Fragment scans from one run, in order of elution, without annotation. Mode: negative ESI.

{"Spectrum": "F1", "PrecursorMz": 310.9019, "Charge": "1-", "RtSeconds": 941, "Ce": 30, "mass": [292.8913,274.8807,232.9242], "RelativeIntensity": [543,1000,16]}

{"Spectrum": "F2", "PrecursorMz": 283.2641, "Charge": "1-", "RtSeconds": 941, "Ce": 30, "mass": [283.2639,201.0246], "RelativeIntensity": [1000,14]}

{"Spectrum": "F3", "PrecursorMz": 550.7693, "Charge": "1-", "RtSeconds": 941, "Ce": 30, "mass": [550.7692,532.7583,508.8144,321.3102,316.7551,274.8805,252.1300,247.0056,182.2220,182.2130,96.9510,85.8820], "RelativeIntensity": [1000,575,29,17,19,99,15,17,15,18,16,18]}

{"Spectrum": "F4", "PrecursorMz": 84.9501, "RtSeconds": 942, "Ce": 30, "mass": [84.9502,68.9552], "RelativeIntensity": [1000,34]}

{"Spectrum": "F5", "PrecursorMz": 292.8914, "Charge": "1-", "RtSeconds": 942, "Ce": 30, "mass": [292.8913,274.8808,232.9243], "RelativeIntensity": [245,1000,213]}

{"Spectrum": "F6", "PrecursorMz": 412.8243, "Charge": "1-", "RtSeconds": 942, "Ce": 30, "mass": [412.8249,370.8684,82.9531], "RelativeIntensity": [1000,6,26]}

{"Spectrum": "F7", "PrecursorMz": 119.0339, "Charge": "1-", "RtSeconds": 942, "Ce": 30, "mass": [106.7569,62.8096,59.8868,57.8675], "RelativeIntensity": [878,740,772,1000]}

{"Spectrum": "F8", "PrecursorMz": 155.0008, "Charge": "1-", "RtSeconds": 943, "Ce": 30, "mass": [136.9358,59.0127,58.9834], "RelativeIntensity": [29,1000,15]}

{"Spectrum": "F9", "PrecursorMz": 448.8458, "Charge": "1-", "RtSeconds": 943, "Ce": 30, "mass": [412.8250,370.8682], "RelativeIntensity": [1000,16]}

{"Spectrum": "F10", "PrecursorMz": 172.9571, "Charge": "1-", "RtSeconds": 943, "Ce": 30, "mass": [172.9571,155.9460,154.9465,136.9355,76.9688], "RelativeIntensity": [137,10,1000,11,12]}

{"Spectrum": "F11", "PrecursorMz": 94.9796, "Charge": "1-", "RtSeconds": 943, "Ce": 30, "mass": [94.9796,76.9690], "RelativeIntensity": [263,1000]}

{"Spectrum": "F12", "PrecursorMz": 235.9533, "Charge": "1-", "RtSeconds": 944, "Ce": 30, "mass": [217.9094,61.9873,61.9557], "RelativeIntensity": [39,1000,17]}

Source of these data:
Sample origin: Mus musculus
MS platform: Thermo Q Exactive HF-X Orbitrap
This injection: treatment: fed (control); genotype: wild type; material: Liver; extract: acetonitrile/methanol/water 4/4/2; method: HILIC negative mode; chromatography: HILIC; Merck ZIC-HILIC (2.1x100 mm, 3.5 μm)
Study: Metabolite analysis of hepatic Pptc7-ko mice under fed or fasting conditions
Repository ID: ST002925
